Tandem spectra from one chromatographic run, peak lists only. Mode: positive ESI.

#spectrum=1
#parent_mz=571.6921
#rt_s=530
m/z | relative abundance
571.6912 | 100.00
313.1914 | 36.91
447.2885 | 28.71
389.2426 | 20.85
425.2573 | 20.34
331.2149 | 19.48
552.0190 | 19.31
402.2628 | 17.43
246.1366 | 16.24
175.1302 | 16.06
158.9618 | 15.89
487.3316 | 15.38
545.3599 | 15.21
291.2087 | 14.18
566.3000 | 14.01
186.1215 | 13.67
569.5375 | 13.50
211.1458 | 13.33
177.1106 | 12.65
474.7821 | 12.65
255.1523 | 12.48
353.1336 | 12.30
275.1089 | 12.13
525.3469 | 12.13
162.9060 | 11.96
173.0983 | 11.96
273.1340 | 11.96
483.8047 | 11.79
//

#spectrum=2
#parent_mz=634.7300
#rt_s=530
m/z | relative abundance
634.7291 | 100.00
615.7405 | 10.69
389.2496 | 10.53
403.2383 | 10.12
158.9603 | 9.37
175.1308 | 8.89
611.3841 | 8.64
226.9492 | 8.23
491.2952 | 8.06
301.1571 | 7.90
417.2399 | 7.90
488.3316 | 7.24
611.3166 | 7.24
395.2247 | 6.99
359.2064 | 6.91
614.1313 | 6.91
493.3216 | 6.83
631.4202 | 6.74
611.2773 | 6.66
109.0715 | 6.58
632.0520 | 6.50
632.4375 | 6.50
633.0494 | 6.50
580.4509 | 6.41
612.6985 | 6.33
203.1151 | 6.25
367.2168 | 6.17
481.3106 | 6.17
//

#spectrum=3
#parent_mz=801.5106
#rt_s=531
m/z | relative abundance
801.5126 | 100.00
772.5126 | 2.77
186.1185 | 1.84
233.1672 | 1.67
709.4315 | 1.67
103.0362 | 1.57
493.2961 | 1.51
781.4826 | 1.46
331.2008 | 1.35
477.2572 | 1.35
115.0736 | 1.28
313.1952 | 1.28
205.0989 | 1.21
781.8244 | 1.20
87.0445 | 1.16
184.8802 | 1.15
108.0886 | 1.12
447.2865 | 1.11
773.5056 | 1.06
797.4849 | 1.06
753.8798 | 1.03
741.4769 | 1.02
651.3748 | 1.01
323.7382 | 1.00
535.3049 | 1.00
550.3108 | 1.00
176.1364 | 0.97
546.3494 | 0.96
//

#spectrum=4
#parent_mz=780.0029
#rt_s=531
m/z | relative abundance
780.0005 | 100.00
157.1194 | 4.82
750.5000 | 4.05
722.1219 | 3.64
108.0839 | 3.00
233.1671 | 2.88
375.1906 | 2.88
433.2353 | 2.76
115.0732 | 2.55
117.0889 | 2.55
175.1266 | 2.51
717.4512 | 2.29
665.3995 | 2.25
723.1236 | 2.08
99.0763 | 2.02
317.1486 | 1.98
725.4532 | 1.92
751.4984 | 1.86
447.2944 | 1.84
734.7872 | 1.82
743.9827 | 1.82
772.5701 | 1.82
761.7818 | 1.80
166.1022 | 1.78
219.1510 | 1.70
767.1907 | 1.68
389.2456 | 1.64
723.4652 | 1.57
//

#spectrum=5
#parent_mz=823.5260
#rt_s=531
m/z | relative abundance
823.5237 | 100.00
117.0882 | 4.20
463.2490 | 3.96
821.1591 | 3.66
103.0348 | 3.10
389.2464 | 2.97
695.3971 | 2.97
766.0734 | 2.86
782.1609 | 2.75
447.2440 | 2.73
794.5219 | 2.65
679.4468 | 2.40
820.0018 | 2.38
131.0703 | 2.30
166.1201 | 2.24
377.1996 | 2.24
766.4896 | 2.24
820.5065 | 2.24
233.1665 | 2.19
349.2530 | 2.17
769.4996 | 2.17
752.8212 | 2.14
788.0256 | 2.08
792.0179 | 2.08
820.1721 | 2.08
490.1002 | 2.06
682.4764 | 2.03
795.0256 | 2.03
//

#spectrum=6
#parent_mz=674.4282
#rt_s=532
m/z | relative abundance
674.4241 | 100.00
671.4430 | 14.12
619.4118 | 7.33
671.9422 | 7.33
670.9451 | 6.93
614.7303 | 5.63
447.2820 | 4.43
671.7353 | 4.40
672.0679 | 4.40
619.7294 | 4.33
650.0698 | 3.77
368.6790 | 3.60
671.6957 | 3.47
117.0877 | 3.43
569.3539 | 3.40
577.9160 | 3.27
615.0623 | 3.27
151.0659 | 3.13
639.3755 | 3.10
637.4281 | 2.83
549.3451 | 2.80
373.2068 | 2.77
99.0795 | 2.73
144.0771 | 2.73
177.1149 | 2.73
347.2052 | 2.73
//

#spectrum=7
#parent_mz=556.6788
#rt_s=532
m/z | relative abundance
556.6729 | 100.00
377.2061 | 58.06
388.2311 | 33.98
389.2433 | 27.73
207.1310 | 25.59
351.2136 | 25.59
79.0663 | 24.08
347.1515 | 19.36
313.1913 | 18.71
240.9118 | 17.20
301.2025 | 17.20
65.9476 | 16.77
107.0744 | 16.77
333.0395 | 16.77
194.1099 | 16.13
490.2939 | 15.92
135.0811 | 15.70
161.1210 | 15.48
461.2924 | 15.27
132.0714 | 15.05
462.2874 | 15.05
389.7319 | 14.84
417.7488 | 14.84
177.1098 | 14.62
261.1310 | 14.62
322.2338 | 14.62
367.1457 | 14.62
376.8653 | 14.40
//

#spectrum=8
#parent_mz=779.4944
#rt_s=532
m/z | relative abundance
779.4946 | 100.00
117.0875 | 2.95
108.0827 | 2.24
549.3090 | 1.82
722.1222 | 1.80
750.9994 | 1.47
750.5046 | 1.41
505.3182 | 1.37
665.3951 | 1.35
433.2314 | 1.26
389.2376 | 1.19
186.1178 | 1.18
723.4273 | 1.16
491.2616 | 1.12
728.4727 | 1.10
317.1499 | 1.08
752.9921 | 1.01
314.1932 | 0.98
737.4701 | 0.98
87.0432 | 0.94
175.1265 | 0.88
371.2297 | 0.88
664.9247 | 0.88
465.2347 | 0.87
179.0869 | 0.85
776.1363 | 0.83
133.0869 | 0.82
429.2657 | 0.81
//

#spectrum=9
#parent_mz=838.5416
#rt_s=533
m/z | relative abundance
838.5403 | 100.00
835.5199 | 2.74
186.1166 | 2.68
505.3094 | 2.51
682.4315 | 2.40
834.4977 | 2.40
367.2544 | 2.25
233.1636 | 2.15
389.2405 | 1.93
781.5042 | 1.91
447.2919 | 1.89
117.0893 | 1.81
534.8562 | 1.81
257.8086 | 1.76
89.0567 | 1.72
625.4127 | 1.70
472.8336 | 1.68
730.4647 | 1.66
153.0876 | 1.62
835.1317 | 1.59
768.5862 | 1.57
563.3597 | 1.55
781.8192 | 1.55
313.1878 | 1.53
832.7558 | 1.53
836.8416 | 1.53
187.1160 | 1.51
400.7563 | 1.51
//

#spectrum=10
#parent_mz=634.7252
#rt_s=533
m/z | relative abundance
634.7225 | 100.00
461.7766 | 10.95
133.0828 | 8.94
615.3845 | 8.94
117.0873 | 7.32
631.0498 | 7.20
327.2180 | 6.68
389.2446 | 6.63
177.1067 | 6.46
396.7074 | 6.17
363.1834 | 5.99
256.1496 | 5.94
581.3351 | 5.71
615.7153 | 5.59
490.7934 | 5.53
300.8858 | 5.42
191.0248 | 5.25
511.2028 | 5.19
102.0673 | 5.07
621.3987 | 5.01
627.3764 | 4.96
505.3201 | 4.84
331.1469 | 4.79
506.3197 | 4.79
527.3154 | 4.79
465.2578 | 4.73
447.2831 | 4.67
462.2525 | 4.67
//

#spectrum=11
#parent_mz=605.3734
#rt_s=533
m/z | relative abundance
605.3719 | 100.00
603.3907 | 17.92
309.1101 | 11.98
331.2057 | 11.87
603.6234 | 11.20
319.1277 | 11.08
175.1305 | 10.64
549.3532 | 10.64
377.2077 | 10.30
468.2798 | 10.30
380.2362 | 9.97
291.1771 | 9.41
402.2381 | 9.41
419.2411 | 9.30
157.1202 | 8.96
582.0256 | 8.73
94.0647 | 8.51
447.2765 | 8.40
469.2741 | 8.29
191.1375 | 8.06
301.1977 | 8.06
561.8400 | 8.06
161.0748 | 7.84
449.2183 | 7.84
566.3538 | 7.84
211.0277 | 7.73
495.3047 | 7.62
87.0440 | 7.50
//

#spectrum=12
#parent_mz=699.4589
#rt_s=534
m/z | relative abundance
699.4587 | 100.00
389.2440 | 2.57
117.0866 | 1.83
447.2804 | 1.80
347.1470 | 1.43
331.2025 | 1.42
186.1233 | 1.32
313.1865 | 1.28
679.4351 | 1.27
644.0841 | 1.26
563.3585 | 1.24
103.0354 | 1.14
487.3084 | 1.14
644.7432 | 1.13
450.2247 | 1.12
115.0743 | 1.11
644.4150 | 1.09
674.0900 | 1.08
697.7324 | 1.07
612.3878 | 1.04
319.1238 | 1.03
390.2463 | 1.02
674.4300 | 1.02
233.1642 | 1.01
663.0994 | 1.01
157.1164 | 0.98
//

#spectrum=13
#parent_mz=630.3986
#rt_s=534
m/z | relative abundance
630.3950 | 100.00
627.7092 | 12.91
628.7051 | 11.42
628.3663 | 9.98
331.0949 | 9.13
628.0461 | 9.00
418.2245 | 8.23
97.0648 | 7.74
627.3776 | 6.97
621.4045 | 6.52
505.3115 | 6.48
418.7263 | 6.43
177.1081 | 6.25
447.2485 | 6.12
628.6344 | 5.89
175.1270 | 5.85
447.2794 | 5.85
476.2688 | 5.76
612.9751 | 5.71
217.1278 | 5.62
117.0888 | 5.44
389.2382 | 5.31
302.1360 | 5.08
389.7028 | 4.90
424.2563 | 4.68
605.3759 | 4.68
407.2162 | 4.63
379.2264 | 4.59
//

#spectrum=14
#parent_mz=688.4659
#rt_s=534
m/z | relative abundance
447.2802 | 100.00
389.2398 | 91.41
505.3244 | 83.30
117.0884 | 65.53
175.1273 | 58.64
621.4028 | 54.05
563.3637 | 52.98
448.2842 | 44.73
390.2413 | 39.21
331.2019 | 31.86
115.0727 | 31.54
564.3626 | 31.25
371.2313 | 29.71
255.1495 | 29.39
679.4398 | 29.10
645.3995 | 28.96
629.4000 | 26.95
622.4051 | 26.34
157.1194 | 25.73
561.3423 | 25.12
604.4006 | 24.05
677.4255 | 23.28
313.1875 | 22.67
103.0389 | 21.29
235.1096 | 20.21
680.4451 | 19.30
629.7346 | 18.69
118.0935 | 18.53
//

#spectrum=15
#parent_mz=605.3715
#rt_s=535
m/z | relative abundance
605.3736 | 100.00
603.4170 | 7.95
519.3068 | 6.76
377.1944 | 6.40
390.2420 | 6.40
431.2431 | 6.22
424.2419 | 6.16
505.3124 | 5.98
449.2172 | 5.20
309.1148 | 5.14
343.7036 | 5.14
377.1539 | 5.14
435.2090 | 5.02
436.2516 | 4.97
438.2375 | 4.97
468.2829 | 4.97
447.7605 | 4.90
421.1885 | 4.84
483.2769 | 4.84
590.3023 | 4.84
410.2556 | 4.79
527.2867 | 4.67
157.1181 | 4.61
175.1576 | 4.54
403.7496 | 4.54
586.6990 | 4.54
101.0576 | 4.49
218.7640 | 4.49
//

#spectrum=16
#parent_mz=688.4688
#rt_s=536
m/z | relative abundance
389.2397 | 100.00
447.2823 | 80.91
505.3241 | 80.42
563.3637 | 40.50
117.0878 | 37.72
331.2010 | 35.50
621.4015 | 31.67
506.3307 | 30.27
679.4495 | 29.35
313.1913 | 26.42
175.1277 | 25.27
255.1496 | 25.27
371.2264 | 20.37
644.7439 | 19.79
645.0710 | 19.68
448.2856 | 19.56
545.3563 | 19.56
622.4002 | 18.04
186.1177 | 17.35
329.1898 | 15.71
177.1125 | 14.20
251.1806 | 14.20
629.3953 | 13.62
445.2690 | 13.27
595.3619 | 13.04
634.0717 | 13.04
503.3064 | 12.81
561.3452 | 12.81
//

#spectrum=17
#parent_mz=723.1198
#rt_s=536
m/z | relative abundance
723.1216 | 100.00
721.4733 | 37.45
720.9647 | 8.16
720.4626 | 7.09
663.4225 | 5.33
679.4175 | 4.62
166.0834 | 4.27
286.1479 | 4.04
668.4294 | 4.01
721.0911 | 4.01
479.2703 | 3.79
663.7628 | 3.69
686.4152 | 3.63
115.0713 | 3.60
664.4304 | 3.47
349.1729 | 3.43
498.2955 | 3.31
664.0897 | 3.27
133.0848 | 3.21
412.2956 | 3.21
447.2887 | 3.15
641.9312 | 3.15
717.5149 | 3.11
534.3414 | 3.08
579.3707 | 3.08
421.2291 | 3.05
503.2924 | 3.05
613.3705 | 3.02
//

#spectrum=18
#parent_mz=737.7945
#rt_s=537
m/z | relative abundance
737.7936 | 100.00
678.0980 | 23.52
735.4615 | 21.26
735.9705 | 13.77
678.4295 | 12.85
691.4057 | 11.76
411.7347 | 11.67
683.4236 | 9.84
735.7636 | 9.68
736.0986 | 9.68
679.1051 | 9.17
682.7747 | 9.09
607.3492 | 8.68
693.7629 | 8.17
133.0813 | 8.09
678.7756 | 7.92
699.4606 | 7.76
699.9715 | 7.50
715.7906 | 7.50
725.4552 | 7.26
691.0950 | 7.17
630.7234 | 7.00
144.0726 | 6.92
376.6744 | 6.76
393.1952 | 6.76
719.9878 | 6.67
401.2260 | 6.59
116.0804 | 6.51
//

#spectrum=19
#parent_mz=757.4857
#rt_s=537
m/z | relative abundance
757.4852 | 100.00
728.9891 | 4.08
728.4817 | 3.78
115.0713 | 2.65
697.4554 | 2.65
505.3304 | 2.60
117.0902 | 2.42
157.1176 | 2.38
411.2314 | 2.20
331.1627 | 2.11
563.3370 | 2.08
738.4559 | 2.08
698.1382 | 2.05
755.4360 | 1.96
697.7792 | 1.94
563.3516 | 1.93
175.1280 | 1.87
389.2047 | 1.72
419.2538 | 1.69
535.3289 | 1.64
291.2109 | 1.57
755.4991 | 1.57
708.8072 | 1.50
447.2568 | 1.46
733.4214 | 1.45
737.4612 | 1.41
389.2390 | 1.38
497.3048 | 1.36
//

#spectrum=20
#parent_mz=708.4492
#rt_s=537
m/z | relative abundance
708.4495 | 100.00
706.4499 | 19.24
177.1102 | 10.12
670.4440 | 7.40
389.2440 | 6.78
175.1273 | 6.51
670.9446 | 6.51
133.0857 | 6.09
498.3004 | 6.09
393.1972 | 5.44
375.2289 | 4.89
454.2670 | 4.82
621.4050 | 4.61
649.7482 | 4.58
648.7494 | 4.54
447.2831 | 4.47
273.1586 | 4.06
331.6843 | 4.03
607.3864 | 4.03
706.7383 | 3.96
439.2748 | 3.92
117.0886 | 3.82
157.1179 | 3.82
391.2180 | 3.82
705.7581 | 3.82
462.2706 | 3.79
649.4046 | 3.75
697.4204 | 3.75
//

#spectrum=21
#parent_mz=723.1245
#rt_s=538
m/z | relative abundance
723.1234 | 100.00
721.4774 | 37.08
720.4632 | 10.60
669.1026 | 6.70
668.1291 | 6.63
117.0864 | 6.52
663.7551 | 6.52
175.1284 | 6.40
375.1999 | 6.23
349.1741 | 6.00
374.7171 | 6.00
685.4166 | 5.82
255.0120 | 5.76
550.3298 | 5.76
664.4448 | 5.59
653.4141 | 5.47
221.0623 | 5.24
533.4257 | 5.24
535.3239 | 5.24
564.3481 | 5.24
144.0712 | 5.18
483.3246 | 5.06
147.1120 | 4.89
80.0522 | 4.83
718.2540 | 4.83
373.2257 | 4.77
463.2740 | 4.77
477.2771 | 4.77
//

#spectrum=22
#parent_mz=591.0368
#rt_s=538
m/z | relative abundance
591.0358 | 100.00
417.2523 | 47.84
405.2336 | 42.65
389.2429 | 36.63
374.2170 | 36.35
175.1285 | 35.52
479.3338 | 35.52
521.3467 | 34.72
461.3302 | 33.07
117.0893 | 31.43
438.2809 | 31.16
551.2910 | 30.89
133.0809 | 30.06
589.4395 | 29.52
461.2683 | 29.25
588.4116 | 28.69
305.1386 | 27.61
561.3600 | 27.61
313.1900 | 26.78
505.3345 | 26.51
405.1962 | 26.24
271.1482 | 24.87
584.3456 | 23.77
463.2371 | 23.23
466.2327 | 22.68
177.1220 | 21.87
240.9141 | 21.87
589.2532 | 21.87
//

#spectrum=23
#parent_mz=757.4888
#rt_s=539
m/z | relative abundance
757.4876 | 100.00
755.4433 | 5.49
117.0885 | 5.16
728.4763 | 4.72
108.0850 | 3.98
729.4791 | 3.59
505.3225 | 3.56
324.1719 | 3.34
461.2504 | 3.31
728.9882 | 3.26
447.2793 | 3.16
697.7948 | 3.13
313.1918 | 3.03
754.7879 | 2.90
389.2413 | 2.87
563.3681 | 2.69
175.1340 | 2.64
389.2026 | 2.64
621.3661 | 2.64
319.1270 | 2.57
697.4470 | 2.44
103.0364 | 2.36
137.1109 | 2.33
331.1991 | 2.33
440.7716 | 2.33
506.2921 | 2.33
754.4754 | 2.33
363.1617 | 2.23
//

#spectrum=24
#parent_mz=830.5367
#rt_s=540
m/z | relative abundance
830.5353 | 100.00
117.0891 | 3.40
786.1641 | 2.54
419.2262 | 2.35
563.3657 | 2.08
535.2956 | 1.99
389.2447 | 1.84
331.1997 | 1.67
108.0851 | 1.55
115.0744 | 1.47
255.1519 | 1.47
549.3358 | 1.47
786.5093 | 1.45
651.3698 | 1.44
824.1461 | 1.42
507.3318 | 1.41
593.3481 | 1.36
612.4026 | 1.34
361.1783 | 1.32
429.2904 | 1.32
802.0330 | 1.29
208.8323 | 1.28
599.0459 | 1.23
477.2640 | 1.22
172.0926 | 1.20
186.1246 | 1.19
120.0757 | 1.18
205.1028 | 1.16
//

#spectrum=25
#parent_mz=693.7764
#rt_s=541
m/z | relative abundance
693.7790 | 100.00
634.4158 | 7.28
634.0817 | 6.11
691.4216 | 5.07
462.2676 | 5.04
505.3355 | 4.88
635.0924 | 4.85
133.0848 | 4.82
690.7587 | 4.79
639.3809 | 4.33
103.0428 | 4.24
692.0909 | 4.02
177.1071 | 3.99
513.2880 | 3.90
635.4178 | 3.68
117.0899 | 3.65
407.2215 | 3.65
487.3137 | 3.56
664.0863 | 3.53
433.2662 | 3.47
510.3276 | 3.47
345.2320 | 3.38
655.3436 | 3.35
691.0987 | 3.32
691.7341 | 3.29
512.3100 | 3.22
639.0792 | 3.19
175.1312 | 3.13
//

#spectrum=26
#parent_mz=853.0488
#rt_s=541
m/z | relative abundance
853.0498 | 100.00
175.1303 | 7.00
851.5469 | 5.06
811.4714 | 4.44
249.1270 | 3.92
505.3301 | 3.81
117.0893 | 3.78
621.4099 | 3.36
801.1793 | 3.33
786.1701 | 3.15
103.0399 | 3.12
609.3734 | 3.12
752.4874 | 3.05
850.5566 | 2.98
695.3978 | 2.91
753.4473 | 2.84
237.1686 | 2.81
850.0490 | 2.81
740.1216 | 2.74
525.8476 | 2.67
811.0510 | 2.67
789.5348 | 2.64
463.2613 | 2.60
776.7119 | 2.60
352.2073 | 2.53
419.2519 | 2.53
579.3156 | 2.53
201.1252 | 2.46
//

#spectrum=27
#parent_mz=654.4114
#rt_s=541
m/z | relative abundance
654.4111 | 100.00
175.1311 | 14.98
361.2165 | 13.01
410.2568 | 13.01
389.2077 | 12.76
389.2518 | 12.59
650.7574 | 11.03
374.2324 | 10.78
579.3696 | 10.62
117.0882 | 10.54
534.8192 | 10.54
366.2190 | 9.96
505.8217 | 9.96
651.3854 | 9.80
319.1694 | 9.71
447.7677 | 8.89
497.8047 | 8.72
359.2096 | 8.64
425.2591 | 8.56
483.7948 | 8.56
567.2752 | 8.40
345.1970 | 8.31
563.3621 | 8.23
565.3431 | 8.23
139.0758 | 8.06
592.7905 | 7.99
504.2919 | 7.82
417.2719 | 7.74
//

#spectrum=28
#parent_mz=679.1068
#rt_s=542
m/z | relative abundance
679.1061 | 100.00
676.4261 | 7.21
367.2196 | 4.79
117.0904 | 4.54
676.1794 | 4.35
133.0866 | 4.24
654.4131 | 4.03
639.3857 | 3.83
233.1746 | 3.81
115.0721 | 3.49
505.3354 | 3.49
676.7615 | 3.39
373.2336 | 3.31
526.3306 | 3.31
371.2391 | 3.29
677.0638 | 3.17
438.2797 | 3.12
623.3948 | 3.12
619.4008 | 3.00
451.2509 | 2.94
389.2550 | 2.87
381.2243 | 2.82
177.1089 | 2.80
676.0811 | 2.80
490.3121 | 2.77
624.4112 | 2.73
454.2655 | 2.70
659.0974 | 2.67
//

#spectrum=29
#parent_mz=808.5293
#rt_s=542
m/z | relative abundance
808.5284 | 100.00
117.0909 | 2.91
175.1316 | 2.91
786.1572 | 1.94
779.5219 | 1.77
375.1986 | 1.72
786.8480 | 1.63
781.5026 | 1.62
723.4464 | 1.50
179.0927 | 1.48
375.2326 | 1.42
313.1976 | 1.37
786.4818 | 1.37
103.0389 | 1.35
317.1520 | 1.28
177.1141 | 1.26
607.3651 | 1.24
665.3982 | 1.18
805.4980 | 1.16
491.2837 | 1.13
255.1502 | 1.12
781.0488 | 1.12
805.8608 | 1.12
389.2444 | 1.10
404.1973 | 1.08
563.3652 | 1.08
137.1074 | 1.05
226.9621 | 1.05
//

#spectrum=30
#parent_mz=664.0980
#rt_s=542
m/z | relative abundance
664.0959 | 100.00
389.2420 | 6.31
661.7471 | 5.30
175.1303 | 5.26
609.4019 | 4.95
662.4035 | 4.15
505.3295 | 4.13
447.2885 | 3.52
352.2335 | 3.24
133.0858 | 3.19
621.4036 | 3.03
419.2503 | 2.91
117.0901 | 2.84
177.1103 | 2.82
440.2582 | 2.79
448.2842 | 2.77
447.7550 | 2.75
233.1671 | 2.72
313.1940 | 2.72
424.7609 | 2.72
309.1941 | 2.70
470.2744 | 2.68
593.3976 | 2.68
478.2565 | 2.65
482.3039 | 2.65
639.4028 | 2.58
449.2950 | 2.56
605.3911 | 2.54
//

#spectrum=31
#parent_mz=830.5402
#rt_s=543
m/z | relative abundance
830.5421 | 100.00
447.2942 | 4.37
361.1832 | 3.99
117.0897 | 3.77
787.5109 | 3.47
802.0291 | 3.44
175.1289 | 3.41
827.4946 | 2.90
771.5048 | 2.68
371.2359 | 2.65
233.1722 | 2.57
354.0889 | 2.51
679.4545 | 2.51
387.2253 | 2.49
768.4711 | 2.43
389.2498 | 2.29
291.2123 | 2.27
549.3384 | 2.27
263.1939 | 2.24
486.1316 | 2.21
186.1256 | 2.10
505.3241 | 2.10
143.0837 | 2.08
535.2952 | 2.08
751.0210 | 2.08
825.5837 | 2.05
593.3473 | 2.02
147.0655 | 1.99
//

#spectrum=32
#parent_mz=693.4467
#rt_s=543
m/z | relative abundance
693.4479 | 100.00
505.3277 | 9.80
117.0905 | 7.38
447.2952 | 6.67
563.3688 | 6.17
634.4214 | 5.42
634.7482 | 5.08
535.3333 | 5.00
673.4280 | 4.92
233.1736 | 4.79
689.7753 | 4.79
133.0865 | 4.75
649.7567 | 4.75
506.2993 | 4.67
621.4118 | 4.63
691.0855 | 4.63
419.2426 | 4.50
491.3309 | 4.29
317.1812 | 4.17
634.0878 | 4.04
103.0403 | 3.96
390.2526 | 3.92
115.0774 | 3.79
214.1328 | 3.79
313.1897 | 3.67
//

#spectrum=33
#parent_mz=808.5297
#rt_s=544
m/z | relative abundance
808.5310 | 100.00
117.0909 | 2.90
389.2523 | 2.61
779.5229 | 2.19
99.0790 | 1.98
447.2862 | 1.79
97.0661 | 1.77
781.4894 | 1.72
375.2022 | 1.62
115.0732 | 1.53
780.0399 | 1.44
806.1588 | 1.39
103.0386 | 1.23
219.1230 | 1.23
786.4999 | 1.23
563.3748 | 1.18
780.0247 | 1.17
175.1301 | 1.16
666.4147 | 1.15
433.2402 | 1.13
186.1227 | 1.07
679.4533 | 1.06
561.3588 | 1.05
724.4619 | 1.01
387.2851 | 1.00
767.5222 | 0.97
157.0979 | 0.95
680.4206 | 0.95
//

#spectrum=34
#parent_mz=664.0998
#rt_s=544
m/z | relative abundance
664.0978 | 100.00
661.7450 | 8.07
175.1318 | 6.53
623.3964 | 4.99
117.0903 | 4.74
482.3097 | 4.05
115.0738 | 3.91
87.0457 | 3.88
505.3322 | 3.85
661.4219 | 3.62
151.0633 | 3.56
477.3041 | 3.56
338.1981 | 3.54
639.3912 | 3.54
440.7450 | 3.51
595.3608 | 3.51
579.3723 | 3.48
496.8380 | 3.45
469.2957 | 3.40
651.4179 | 3.31
295.1724 | 3.28
438.7889 | 3.20
621.3867 | 3.20
662.4320 | 3.20
469.7607 | 3.17
565.3412 | 3.17
89.0592 | 3.11
659.1124 | 3.08
//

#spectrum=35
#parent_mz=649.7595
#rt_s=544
m/z | relative abundance
649.7570 | 100.00
133.0844 | 4.80
647.4024 | 4.75
117.0905 | 4.33
419.2561 | 4.16
625.0681 | 4.08
389.2454 | 3.81
493.2934 | 3.69
115.0752 | 3.54
505.3057 | 3.52
349.1859 | 3.32
476.2826 | 3.32
581.3052 | 3.17
381.2238 | 3.04
505.3301 | 3.04
359.2257 | 3.02
374.2225 | 2.94
647.7274 | 2.94
561.3565 | 2.92
175.1335 | 2.90
447.2501 | 2.87
391.2267 | 2.85
646.7399 | 2.82
624.7271 | 2.80
603.9029 | 2.77
435.2466 | 2.75
177.1132 | 2.72
592.3499 | 2.72
//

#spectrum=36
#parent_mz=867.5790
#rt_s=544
m/z | relative abundance
867.5792 | 100.00
864.2048 | 6.93
117.0928 | 4.64
389.2508 | 3.98
447.2961 | 3.66
865.5677 | 3.61
621.4161 | 3.57
233.1748 | 3.49
99.0810 | 3.19
115.0733 | 2.59
841.5437 | 2.57
864.5434 | 2.51
864.0515 | 2.40
864.8894 | 2.25
239.1496 | 2.13
175.1310 | 2.10
157.0996 | 1.96
551.3288 | 1.93
783.5099 | 1.85
816.0660 | 1.85
805.5350 | 1.81
829.4832 | 1.74
679.4005 | 1.68
505.3302 | 1.66
637.4042 | 1.66
188.1110 | 1.64
377.2200 | 1.64
820.1997 | 1.64
//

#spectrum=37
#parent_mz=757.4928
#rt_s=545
m/z | relative abundance
757.4924 | 100.00
755.4528 | 8.84
144.0769 | 6.98
447.2802 | 6.11
697.4650 | 5.97
477.3057 | 5.59
133.0857 | 5.01
741.4417 | 4.90
177.1097 | 4.83
99.0795 | 4.73
754.4722 | 4.49
491.2904 | 4.35
331.2019 | 4.11
698.1232 | 4.08
293.1607 | 3.94
721.4970 | 3.94
233.1734 | 3.90
256.1631 | 3.90
389.2515 | 3.87
697.7927 | 3.83
710.1098 | 3.76
221.1336 | 3.73
527.2964 | 3.73
651.4162 | 3.63
469.2825 | 3.56
754.7106 | 3.56
583.3235 | 3.49
753.4849 | 3.49
//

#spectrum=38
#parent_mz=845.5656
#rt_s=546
m/z | relative abundance
845.5648 | 100.00
842.2417 | 3.44
157.1190 | 3.32
175.1320 | 3.23
117.0895 | 3.03
843.5739 | 1.99
275.1476 | 1.95
144.0764 | 1.90
842.5722 | 1.83
503.3054 | 1.80
681.4353 | 1.77
215.1466 | 1.76
521.3258 | 1.73
795.5427 | 1.73
623.3918 | 1.58
781.5141 | 1.58
843.2603 | 1.57
621.4078 | 1.53
739.4707 | 1.53
333.1815 | 1.48
797.5205 | 1.44
563.3751 | 1.41
842.0139 | 1.39
565.3619 | 1.34
449.2772 | 1.31
841.9333 | 1.30
507.3035 | 1.29
841.5814 | 1.27
//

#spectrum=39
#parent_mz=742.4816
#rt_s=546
m/z | relative abundance
742.4827 | 100.00
117.0889 | 5.03
683.1141 | 4.29
305.1520 | 3.56
177.1134 | 3.43
375.2356 | 3.31
87.0464 | 3.16
403.2436 | 3.16
419.2377 | 3.09
491.3195 | 3.03
521.3205 | 2.93
739.7802 | 2.93
421.2402 | 2.91
739.4612 | 2.84
115.0744 | 2.80
389.2347 | 2.78
607.4078 | 2.71
433.2723 | 2.65
382.2230 | 2.55
425.2570 | 2.53
173.0949 | 2.51
687.7808 | 2.46
89.0573 | 2.42
609.3694 | 2.42
316.1734 | 2.40
498.8006 | 2.36
367.2079 | 2.29
455.2655 | 2.25
//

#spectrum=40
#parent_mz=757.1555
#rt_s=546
m/z | relative abundance
757.1575 | 100.00
713.1234 | 7.70
698.1366 | 6.83
755.4541 | 6.58
755.1335 | 6.25
454.2718 | 5.91
144.0759 | 5.83
175.1292 | 5.33
697.7863 | 5.25
166.0889 | 5.21
755.5816 | 5.04
710.4462 | 4.87
697.4570 | 4.83
425.2674 | 4.67
703.1263 | 4.29
157.1210 | 4.17
655.3755 | 4.00
651.4607 | 3.96
713.5055 | 3.92
361.2061 | 3.87
131.0676 | 3.79
435.2532 | 3.75
108.0862 | 3.67
615.4171 | 3.67
523.2950 | 3.62
753.8060 | 3.54
293.3168 | 3.50
468.1853 | 3.50
//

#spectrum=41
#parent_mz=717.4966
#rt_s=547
m/z | relative abundance
447.2872 | 100.00
505.3266 | 83.98
563.3701 | 69.04
389.2450 | 67.63
117.0894 | 67.38
621.4112 | 57.08
679.4472 | 42.82
313.1930 | 42.29
331.2040 | 37.77
506.3308 | 36.13
175.1313 | 33.18
713.7880 | 32.45
233.1712 | 25.56
115.0736 | 24.08
619.3884 | 22.79
157.1200 | 22.24
622.4169 | 22.16
445.2710 | 21.41
186.1206 | 20.96
390.2462 | 20.86
695.7671 | 19.76
504.3194 | 19.21
503.3121 | 19.12
448.2963 | 18.65
87.0442 | 18.57
157.1002 | 18.02
429.2781 | 16.82
487.3116 | 15.34
//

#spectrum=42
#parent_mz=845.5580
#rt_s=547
m/z | relative abundance
845.5588 | 100.00
117.0887 | 5.77
842.5650 | 4.76
842.2709 | 2.98
843.5518 | 2.85
621.4003 | 2.59
841.9166 | 2.42
790.5078 | 2.30
842.2544 | 2.24
206.1351 | 2.11
505.3228 | 2.05
623.3734 | 2.05
197.1140 | 1.99
313.1927 | 1.99
331.2068 | 1.99
414.7300 | 1.97
477.2676 | 1.95
842.9169 | 1.89
740.5062 | 1.87
506.2899 | 1.85
507.3117 | 1.81
570.7545 | 1.81
506.3311 | 1.79
641.4301 | 1.77
825.7071 | 1.77
361.1907 | 1.73
608.3562 | 1.73
389.2492 | 1.70
//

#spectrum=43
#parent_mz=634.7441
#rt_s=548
m/z | relative abundance
634.7408 | 100.00
632.3867 | 8.36
632.1420 | 5.92
632.7134 | 5.58
409.2612 | 3.94
175.1290 | 3.70
632.0558 | 3.64
631.8920 | 3.11
447.2752 | 3.07
425.2404 | 3.05
505.3217 | 2.98
389.2411 | 2.92
343.2111 | 2.85
621.4059 | 2.83
625.3721 | 2.83
497.8089 | 2.79
157.1217 | 2.70
158.9630 | 2.70
526.8287 | 2.66
632.6470 | 2.64
380.2360 | 2.55
421.2012 | 2.55
563.3624 | 2.55
117.0888 | 2.53
177.1111 | 2.53
448.2772 | 2.53
432.2735 | 2.48
133.0817 | 2.40
//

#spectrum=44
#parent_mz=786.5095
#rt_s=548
m/z | relative abundance
786.5110 | 100.00
758.0034 | 4.45
742.1507 | 4.34
757.5110 | 3.00
215.1429 | 2.94
727.8022 | 2.94
758.4985 | 2.71
742.8177 | 2.29
117.0882 | 2.20
742.4823 | 2.09
419.2510 | 2.02
363.1443 | 1.95
731.4598 | 1.95
175.1309 | 1.91
728.1324 | 1.79
375.2323 | 1.74
389.2117 | 1.72
505.3097 | 1.68
783.4868 | 1.68
447.2879 | 1.66
727.1559 | 1.66
389.2456 | 1.65
737.4567 | 1.65
186.1167 | 1.62
680.4467 | 1.62
157.1202 | 1.48
390.2465 | 1.46
593.3805 | 1.46
//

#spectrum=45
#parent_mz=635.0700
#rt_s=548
m/z | relative abundance
635.0693 | 100.00
447.2758 | 4.79
631.8854 | 4.72
313.1892 | 3.99
117.0889 | 3.88
632.3895 | 3.70
509.2766 | 3.62
632.1367 | 3.58
505.3190 | 3.52
133.0822 | 3.44
393.1981 | 3.30
389.2413 | 3.28
496.8221 | 3.28
115.0742 | 3.20
449.2657 | 3.02
632.7173 | 2.97
177.1069 | 2.87
633.4308 | 2.87
621.4088 | 2.79
371.2260 | 2.53
329.2392 | 2.51
632.6224 | 2.47
363.1888 | 2.35
483.2888 | 2.35
421.1912 | 2.31
447.7616 | 2.31
632.0474 | 2.17
549.3430 | 2.15
//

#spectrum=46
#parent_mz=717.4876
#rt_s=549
m/z | relative abundance
505.3226 | 100.00
117.0878 | 97.69
447.2801 | 96.54
563.3623 | 75.91
679.4468 | 70.81
621.4033 | 68.39
713.7903 | 63.05
389.2424 | 55.76
233.1677 | 53.70
175.1283 | 42.02
157.1177 | 41.26
115.0720 | 40.75
99.0788 | 39.05
714.1144 | 35.68
445.2648 | 33.59
331.1975 | 32.83
714.4474 | 30.61
680.4523 | 29.84
133.0814 | 28.41
545.3436 | 26.59
677.4221 | 25.68
698.1087 | 24.77
186.1204 | 24.14
658.4232 | 23.74
714.7856 | 23.74
157.0978 | 23.60
313.1894 | 23.60
713.4498 | 22.69
//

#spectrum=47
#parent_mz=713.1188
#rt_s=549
m/z | relative abundance
713.1176 | 100.00
133.0833 | 4.92
447.2828 | 4.72
117.0896 | 4.24
710.4185 | 4.03
175.1272 | 3.98
710.1039 | 3.66
157.1187 | 3.29
563.3658 | 2.99
505.3174 | 2.98
389.2343 | 2.97
445.2661 | 2.86
711.4105 | 2.70
483.7809 | 2.63
653.7582 | 2.54
215.1596 | 2.52
463.2776 | 2.14
493.2920 | 2.13
683.4086 | 2.10
621.3988 | 2.09
255.1517 | 2.06
710.7638 | 2.05
653.8149 | 2.02
491.2962 | 2.01
421.2372 | 1.97
653.4283 | 1.94
658.0821 | 1.93
561.3340 | 1.91
//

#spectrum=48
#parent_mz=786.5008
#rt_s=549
m/z | relative abundance
786.5026 | 100.00
742.4575 | 5.53
742.1341 | 3.89
651.4050 | 3.50
757.5085 | 3.18
361.2146 | 3.16
389.2382 | 3.14
99.0801 | 3.10
117.0864 | 2.97
709.4597 | 2.66
447.2810 | 2.55
563.3580 | 2.45
712.7717 | 2.39
397.1988 | 2.35
727.4583 | 2.35
727.7961 | 2.35
115.0719 | 2.30
679.4396 | 2.30
303.1787 | 2.26
215.1557 | 2.20
784.1888 | 2.16
87.0422 | 2.07
713.4414 | 2.07
371.1891 | 2.03
313.1899 | 1.99
331.1714 | 1.93
505.2841 | 1.93
726.7988 | 1.93
//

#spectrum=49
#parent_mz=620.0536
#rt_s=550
m/z | relative abundance
620.0532 | 100.00
389.2379 | 7.21
539.9839 | 5.49
249.1594 | 3.75
609.3658 | 3.54
313.1893 | 3.50
465.2478 | 3.24
117.0885 | 2.97
331.9369 | 2.95
548.3265 | 2.93
375.2197 | 2.88
475.9799 | 2.86
455.9720 | 2.80
617.3694 | 2.80
477.9702 | 2.78
177.1030 | 2.73
595.3477 | 2.65
367.2071 | 2.59
563.3545 | 2.56
419.2089 | 2.48
131.0706 | 2.44
606.3489 | 2.35
617.6985 | 2.35
//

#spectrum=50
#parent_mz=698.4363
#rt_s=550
m/z | relative abundance
698.4346 | 100.00
695.4256 | 3.78
696.0885 | 3.66
639.4066 | 3.34
695.7452 | 3.34
191.1208 | 3.28
117.0877 | 3.22
681.4092 | 2.81
581.3393 | 2.68
477.2881 | 2.65
115.0710 | 2.61
678.0828 | 2.50
534.3210 | 2.40
549.2985 | 2.39
463.2727 | 2.37
177.1055 | 2.31
505.3026 | 2.23
157.1157 | 2.15
578.3345 | 2.14
507.3021 | 2.12
449.2551 | 2.02
381.2196 | 1.89
585.3542 | 1.86
644.0821 | 1.86
678.7444 | 1.83
331.1791 | 1.82
173.0908 | 1.80
382.2122 | 1.79
//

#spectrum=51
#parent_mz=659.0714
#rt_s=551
m/z | relative abundance
659.0709 | 100.00
634.7244 | 11.99
635.0631 | 10.44
635.3932 | 8.67
639.7316 | 7.49
405.2286 | 7.40
461.2498 | 7.17
520.3019 | 6.90
133.0856 | 6.36
657.0675 | 5.81
453.2569 | 5.49
490.2908 | 5.49
431.2430 | 5.40
389.1924 | 5.22
255.1465 | 4.90
395.2290 | 4.90
177.1091 | 4.81
445.2641 | 4.81
521.3026 | 4.77
654.3848 | 4.72
637.3713 | 4.63
233.1701 | 4.59
406.1947 | 4.54
549.8129 | 4.45
640.4447 | 4.45
97.0638 | 4.40
563.3621 | 4.31
100.9427 | 4.22
//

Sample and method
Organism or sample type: Mus musculus
Mass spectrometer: maXis
Material: feces
Treatment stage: Treatment
Method: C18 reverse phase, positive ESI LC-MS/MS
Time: day of treatment: d3
Treatment: GOS in drinking water
Keywords: Metabolomics
